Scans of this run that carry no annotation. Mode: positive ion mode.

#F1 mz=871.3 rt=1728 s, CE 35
# ProductMz|Relative intensity
854.3|1000
840.4|346
836.5|113
816.8|94
797.5|175
796.1|188
776.1|361
745.5|456
743.4|220
725.4|96
720.3|118
707.2|458
664.4|92
565.2|234
540.2|469
507.2|143
411.4|646
258.8|73

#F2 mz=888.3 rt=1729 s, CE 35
# ProductMz|Relative intensity
888.0|113
871.1|1000
869.5|406
852.4|675
798.3|183
759.2|282
758.3|152
748.8|136
739.1|146
720.6|753
665.5|105
654.9|180
559.0|220
555.4|86
552.7|107
538.4|104
475.1|121
455.4|669

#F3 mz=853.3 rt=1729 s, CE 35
# ProductMz|Relative intensity
816.2|114
815.2|125
798.0|203
789.0|316
762.7|217
721.1|187
648.0|179
608.9|205
595.0|362
588.9|1000
559.1|215
492.9|148
457.0|322
445.0|301
428.5|228
415.5|276
324.9|239
295.1|917

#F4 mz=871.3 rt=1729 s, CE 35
# ProductMz|Relative intensity
850.8|329
837.5|614
824.4|716
805.4|1000
778.0|156
753.2|390
741.2|281
673.5|186
672.2|190
609.0|390
587.3|73
557.3|120
541.3|87
540.1|231
437.4|524
341.0|275

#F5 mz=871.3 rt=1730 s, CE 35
# ProductMz|Relative intensity
856.2|345
855.5|878
854.8|656
853.6|41
847.1|475
807.0|113
749.2|655
726.4|122
714.3|401
700.4|167
613.0|133
589.8|583
541.3|737
540.2|1000
475.9|93
411.3|120
336.4|74
249.3|113

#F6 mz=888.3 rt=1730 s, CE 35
# ProductMz|Relative intensity
871.7|874
870.9|991
852.6|240
846.5|779
808.8|887
799.0|324
748.1|214
745.3|221
719.4|242
718.1|693
715.2|335
652.4|704
617.2|800
601.1|1000
586.4|232
582.2|700
535.1|321
469.4|262

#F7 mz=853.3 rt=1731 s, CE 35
# ProductMz|Relative intensity
853.6|378
845.5|299
836.6|583
817.9|628
811.1|405
800.1|794
799.2|1000
789.8|678
788.6|503
772.2|351
721.8|417
655.4|286
607.6|271
589.4|364
554.3|921
504.9|285
457.4|338
308.2|494

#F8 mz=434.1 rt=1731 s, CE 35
# ProductMz|Relative intensity
416.3|21
359.1|110
308.1|1000
305.0|345
287.1|31
271.1|44
179.0|616
162.0|105

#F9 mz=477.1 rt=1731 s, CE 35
# ProductMz|Relative intensity
459.1|112
441.0|100
423.0|28
397.1|90
379.1|37
301.1|1000
283.0|40

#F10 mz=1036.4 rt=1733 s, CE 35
# ProductMz|Relative intensity
986.9|168
986.2|419
871.1|312
853.3|225
852.5|487
738.7|168
721.3|142
720.7|1000
690.9|384
607.0|374
589.0|796
558.7|752
553.0|136
456.9|771
444.3|162
426.8|936
396.9|113
294.9|189

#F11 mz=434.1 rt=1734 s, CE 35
# ProductMz|Relative intensity
416.2|21
359.1|93
308.1|1000
305.1|356
287.1|27
233.0|22
179.0|542
161.9|89

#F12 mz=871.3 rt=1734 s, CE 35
# ProductMz|Relative intensity
854.3|868
842.8|97
826.3|113
823.3|390
821.5|730
792.9|182
782.5|203
738.0|214
711.5|520
565.4|204
541.1|1000
540.4|747
457.0|129
447.3|452
385.2|182
269.1|98

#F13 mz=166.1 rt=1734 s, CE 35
# ProductMz|Relative intensity
149.0|43
119.9|1000

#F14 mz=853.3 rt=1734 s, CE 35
# ProductMz|Relative intensity
835.4|789
822.9|559
822.2|172
819.1|350
818.4|486
810.1|547
795.9|1000
722.2|568
666.7|96
646.8|165
595.6|271
588.8|336
565.4|318
554.0|400
522.3|142
426.9|127
425.1|171
354.0|83

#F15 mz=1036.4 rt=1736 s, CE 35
# ProductMz|Relative intensity
986.6|395
977.8|145
905.6|134
889.5|92
852.9|584
739.0|205
720.7|727
691.2|394
606.8|119
589.0|1000
588.2|127
559.0|410
474.9|314
457.0|414
456.4|182
426.9|796
325.0|85
295.1|214

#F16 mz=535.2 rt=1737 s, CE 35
# ProductMz|Relative intensity
369.6|59
208.0|1000
189.9|310
165.9|410

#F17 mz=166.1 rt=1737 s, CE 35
# ProductMz|Relative intensity
149.0|43
119.9|1000

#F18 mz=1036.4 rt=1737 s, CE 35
# ProductMz|Relative intensity
906.0|236
870.9|745
854.2|320
852.9|364
773.1|341
738.6|531
720.8|734
690.8|515
655.1|358
607.1|276
602.5|1000
588.7|915
558.5|554
522.8|346
457.8|523
456.8|927
446.1|304
426.7|731

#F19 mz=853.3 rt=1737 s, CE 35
# ProductMz|Relative intensity
821.5|643
810.8|275
785.7|1000
771.4|645
725.7|215
722.0|226
688.3|193
676.8|593
588.6|430
570.1|289
556.9|521
554.2|431
498.3|383
446.5|530
426.9|504
418.2|385
349.9|191
337.0|289

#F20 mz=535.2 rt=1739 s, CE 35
# ProductMz|Relative intensity
369.7|35
208.0|1000
189.8|302
166.0|486

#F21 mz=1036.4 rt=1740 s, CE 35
# ProductMz|Relative intensity
987.6|182
986.5|208
870.9|274
852.9|135
738.8|202
720.8|908
690.9|146
606.7|106
588.8|1000
559.2|177
558.5|223
528.5|180
475.0|354
456.8|553
444.9|105
426.8|517
390.9|201
324.9|64

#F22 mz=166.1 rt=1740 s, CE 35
# ProductMz|Relative intensity
149.0|45
119.9|1000

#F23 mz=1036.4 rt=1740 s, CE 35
# ProductMz|Relative intensity
870.9|356
853.5|251
721.9|227
720.9|942
691.0|234
606.9|388
602.3|1000
589.7|280
588.9|772
558.8|805
536.5|189
475.1|200
470.3|211
456.8|583
426.6|502
396.8|302
391.0|238
325.0|201

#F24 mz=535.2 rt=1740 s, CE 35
# ProductMz|Relative intensity
208.9|318
207.9|1000
190.9|45
189.8|236
167.0|118
166.0|406

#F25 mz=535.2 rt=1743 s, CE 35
# ProductMz|Relative intensity
369.7|28
207.9|1000
189.9|304
166.0|420

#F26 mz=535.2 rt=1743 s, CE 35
# ProductMz|Relative intensity
370.6|32
369.5|27
209.0|426
207.9|1000
191.0|68
189.8|226
167.0|190
165.9|411

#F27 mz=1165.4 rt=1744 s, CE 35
# ProductMz|Relative intensity
1131.4|910
590.3|1000

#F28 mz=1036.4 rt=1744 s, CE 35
# ProductMz|Relative intensity
1009.2|303
978.9|157
977.4|127
962.5|325
947.2|119
905.6|165
895.6|585
830.0|348
721.0|205
692.2|138
679.7|195
602.4|1000
593.2|457
570.6|193
559.8|141
558.9|261
426.9|473
326.0|126

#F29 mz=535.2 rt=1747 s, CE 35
# ProductMz|Relative intensity
370.8|36
209.0|550
207.9|1000
190.8|75
189.8|216
167.0|252
165.9|438

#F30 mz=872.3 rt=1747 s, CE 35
# ProductMz|Relative intensity
856.2|122
690.9|134
558.9|434
558.2|44
541.1|31
528.9|57
505.0|82
456.7|32
445.0|58
426.8|1000
396.8|154
390.8|94
373.2|71
343.2|39
295.0|552
277.1|38
265.0|196
259.0|66

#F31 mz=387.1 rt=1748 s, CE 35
# ProductMz|Relative intensity
378.1|462
375.3|47
370.0|419
369.2|529
351.2|65
342.3|56
328.2|85
314.3|102
274.3|120
271.3|86
256.1|138
239.1|77
231.0|63
225.2|59
213.2|72
207.9|1000
166.1|89
135.0|68

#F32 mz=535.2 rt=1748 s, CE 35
# ProductMz|Relative intensity
527.7|42
519.0|107
501.1|20
370.8|36
370.0|27
311.4|32
210.0|485
209.0|517
207.9|1000
190.8|104
189.9|203
168.1|112
167.0|262
166.0|389

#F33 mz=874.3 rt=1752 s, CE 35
# ProductMz|Relative intensity
856.2|117
690.8|159
637.0|41
558.9|541
522.8|55
505.2|68
444.8|57
427.0|1000
426.3|99
397.0|176
396.3|37
390.9|162
373.1|73
361.0|67
343.0|38
295.1|578
264.9|158
258.9|76

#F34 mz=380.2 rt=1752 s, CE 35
# ProductMz|Relative intensity
368.0|40
362.1|76
352.4|26
335.0|72
254.1|30
251.4|25
218.1|157
215.1|1000
166.0|59
115.9|150

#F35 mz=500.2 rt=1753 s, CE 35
# ProductMz|Relative intensity
492.5|44
482.4|59
481.6|73
478.4|22
443.8|24
443.0|21
442.1|45
393.3|32
385.5|73
335.2|1000
325.2|38
317.1|235
299.1|78
166.0|71

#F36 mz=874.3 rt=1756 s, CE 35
# ProductMz|Relative intensity
856.2|156
690.9|167
558.9|730
529.0|69
523.0|52
444.8|86
427.1|1000
426.4|403
396.8|303
390.7|138
373.1|58
360.7|51
342.9|60
336.9|44
312.8|52
295.0|626
264.9|250
258.9|52

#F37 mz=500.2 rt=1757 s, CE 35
# ProductMz|Relative intensity
482.4|91
456.3|50
442.8|24
442.1|105
338.2|31
335.1|1000
317.0|214
281.1|33
256.1|22
166.0|25

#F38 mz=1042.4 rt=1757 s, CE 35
# ProductMz|Relative intensity
988.4|1000
911.3|826
880.5|625
865.1|462
749.0|442
408.9|457

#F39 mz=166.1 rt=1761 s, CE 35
# ProductMz|Relative intensity
148.9|50
119.9|1000

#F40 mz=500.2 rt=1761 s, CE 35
# ProductMz|Relative intensity
498.0|26
493.3|25
482.2|49
442.6|74
399.4|27
384.1|23
359.4|39
356.1|28
335.1|1000
334.4|55
320.4|25
317.2|118
293.0|36
281.2|47
166.0|23
151.0|21

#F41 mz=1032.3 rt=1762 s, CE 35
# ProductMz|Relative intensity
1024.5|646
919.5|1000
903.5|115
866.6|607
841.5|388
836.4|195
803.6|215

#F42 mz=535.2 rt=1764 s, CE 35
# ProductMz|Relative intensity
369.7|35
208.0|1000
189.8|276
166.0|434

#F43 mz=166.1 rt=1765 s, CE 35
# ProductMz|Relative intensity
149.0|47
119.9|1000

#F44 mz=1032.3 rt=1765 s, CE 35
# ProductMz|Relative intensity
1014.1|189
968.0|598
948.5|1000
899.6|110
741.1|277
679.0|227
522.0|254
448.2|300

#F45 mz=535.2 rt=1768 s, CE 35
# ProductMz|Relative intensity
369.7|39
207.9|1000
189.9|322
166.0|526

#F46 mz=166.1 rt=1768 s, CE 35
# ProductMz|Relative intensity
148.9|45
119.9|1000

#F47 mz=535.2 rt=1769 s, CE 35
# ProductMz|Relative intensity
370.7|42
369.8|21
208.9|545
207.9|1000
190.9|97
189.9|231
167.0|221
166.0|400

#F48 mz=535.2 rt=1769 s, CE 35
# ProductMz|Relative intensity
518.9|37
210.0|376
208.9|459
207.9|1000
192.0|60
191.0|120
189.9|190
168.0|84
167.0|260
166.0|394

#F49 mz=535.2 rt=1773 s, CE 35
# ProductMz|Relative intensity
369.9|29
208.0|1000
190.0|283
189.4|34
166.0|477

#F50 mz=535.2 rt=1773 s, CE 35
# ProductMz|Relative intensity
209.0|485
207.9|1000
190.9|85
189.8|241
167.0|214
166.0|495

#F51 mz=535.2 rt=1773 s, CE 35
# ProductMz|Relative intensity
519.1|78
500.8|21
370.8|29
352.7|23
210.1|359
208.9|418
207.9|1000
192.0|25
190.9|93
189.8|150
168.0|131
167.0|228
165.9|347

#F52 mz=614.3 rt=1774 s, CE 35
# ProductMz|Relative intensity
602.8|189
599.0|421
596.3|651
593.0|212
591.1|244
582.1|334
573.2|458
570.4|260
550.5|393
482.1|272
472.7|256
460.3|300
442.3|250
422.0|178
364.0|175
341.2|1000
313.3|187
307.3|365

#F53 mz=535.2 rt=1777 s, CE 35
# ProductMz|Relative intensity
370.9|21
370.1|57
248.2|21
242.2|20
209.0|561
207.9|1000
190.9|99
189.8|222
167.0|248
166.0|357

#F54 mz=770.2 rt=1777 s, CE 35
# ProductMz|Relative intensity
752.2|75
695.2|157
677.2|25
641.2|1000
623.3|26
566.1|332
554.3|45
512.2|24

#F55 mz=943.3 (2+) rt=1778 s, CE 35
# ProductMz|Relative intensity
1305.0|230
994.0|724
925.4|1000
881.8|142
756.5|66
733.6|113
729.6|320

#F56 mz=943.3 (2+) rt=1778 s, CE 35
# ProductMz|Relative intensity
1004.6|412
925.1|212
905.7|1000
852.5|804
815.4|572
780.7|515
721.7|667
619.3|633
615.0|254

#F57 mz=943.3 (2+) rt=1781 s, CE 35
# ProductMz|Relative intensity
1347.3|377
1282.3|98
876.6|317
814.3|452
733.2|210
706.4|1000
678.3|125
651.4|79
569.4|334
516.1|170
507.1|161

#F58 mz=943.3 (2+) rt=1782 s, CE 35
# ProductMz|Relative intensity
1028.3|179
943.4|148
924.8|478
912.0|571
877.4|923
838.2|829
814.4|265
358.3|384
325.1|1000

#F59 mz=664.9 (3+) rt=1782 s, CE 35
# ProductMz|Relative intensity
1144.3|163
1143.4|383
840.1|1000
838.4|200
831.2|132
788.5|134
751.4|362
731.5|166
730.9|158
653.9|304
653.2|832
647.4|221
622.1|412
578.5|323
536.2|128
535.2|172
425.8|219
376.3|205

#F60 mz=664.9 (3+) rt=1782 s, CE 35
# ProductMz|Relative intensity
1144.4|129
1143.3|276
841.0|256
840.0|1000
838.4|203
789.2|94
788.5|120
752.4|90
751.4|338
731.2|235
653.7|507
652.9|295
647.4|179
622.2|231
578.5|267
536.3|98
533.4|85
425.9|206

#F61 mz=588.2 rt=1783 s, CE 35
# ProductMz|Relative intensity
579.1|41
570.1|32
569.2|23
541.3|22
534.4|27
521.8|85
512.6|30
458.1|41
455.3|159
423.5|25
422.8|970
389.2|22
323.2|22
295.0|23
291.0|1000
277.1|25
260.9|46

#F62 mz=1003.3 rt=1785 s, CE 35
# ProductMz|Relative intensity
986.6|130
985.5|59
967.9|218
939.6|892
909.2|1000
887.5|122
712.1|357
613.3|101
435.4|120

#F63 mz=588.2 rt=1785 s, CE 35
# ProductMz|Relative intensity
580.6|31
570.8|67
569.7|41
551.9|39
551.0|28
544.4|33
521.4|97
520.1|21
513.4|28
457.8|28
437.4|53
426.2|26
423.0|694
422.4|256
343.2|23
323.2|25
291.0|1000
283.4|21

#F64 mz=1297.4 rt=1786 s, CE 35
# ProductMz|Relative intensity
1285.2|177
1279.3|1000
1250.5|406
1190.9|752
1079.8|208
1074.8|511
1009.4|194
733.4|259
613.1|99
559.2|211
461.3|434
446.1|166
396.5|74

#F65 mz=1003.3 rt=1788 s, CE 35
# ProductMz|Relative intensity
992.1|323
985.0|923
908.5|1000
856.0|819
684.0|257
589.1|621
582.3|133
439.2|466
295.2|151

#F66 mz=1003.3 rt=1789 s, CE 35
# ProductMz|Relative intensity
986.1|339
965.5|252
511.2|447
487.3|1000
443.2|240

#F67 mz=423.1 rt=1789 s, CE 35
# ProductMz|Relative intensity
405.3|1000
404.2|109
385.7|72
381.2|92
377.1|74
359.1|209
344.3|95
333.1|123
304.1|584
297.1|63
291.1|401
286.2|158
269.1|129
260.8|69
241.0|73
205.0|98
204.1|146
129.0|308

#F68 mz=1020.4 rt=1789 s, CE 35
# ProductMz|Relative intensity
1000.2|530
919.9|704
890.0|1000

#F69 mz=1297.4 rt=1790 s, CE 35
# ProductMz|Relative intensity
1279.2|1000
1224.9|189
1224.0|768
1174.1|127
1135.7|313
1135.0|51
1111.1|114
1009.1|133
914.1|270
626.2|462
559.4|301
505.0|114
445.2|194

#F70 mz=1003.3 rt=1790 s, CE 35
# ProductMz|Relative intensity
865.9|386
805.3|1000
663.4|245
375.2|854

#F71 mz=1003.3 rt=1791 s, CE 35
# ProductMz|Relative intensity
969.1|453
902.5|1000
884.6|431
853.2|358
835.4|917
834.7|196
523.4|177
461.1|363
402.3|250

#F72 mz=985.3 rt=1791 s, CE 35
# ProductMz|Relative intensity
966.9|414
961.1|1000
948.1|254
719.2|164
574.1|210
301.0|207

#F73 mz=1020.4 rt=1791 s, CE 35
# ProductMz|Relative intensity
1001.9|979
959.6|1000
783.4|250

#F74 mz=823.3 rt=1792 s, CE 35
# ProductMz|Relative intensity
805.8|659
804.3|742
779.6|526
756.4|350
755.0|584
732.9|687
731.2|796
693.2|375
691.8|380
675.3|229
665.4|1000
625.2|712
577.7|916
567.2|739
419.5|768
399.1|583
322.3|994
264.8|498

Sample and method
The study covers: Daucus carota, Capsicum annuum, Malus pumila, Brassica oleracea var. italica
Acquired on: LTQ-FT (Thermo Fisher Scientific)
Sample: isolate: KDRI2022_SE62_KP015; organism: Fragaria x ananassa; tissue: fruit
Title: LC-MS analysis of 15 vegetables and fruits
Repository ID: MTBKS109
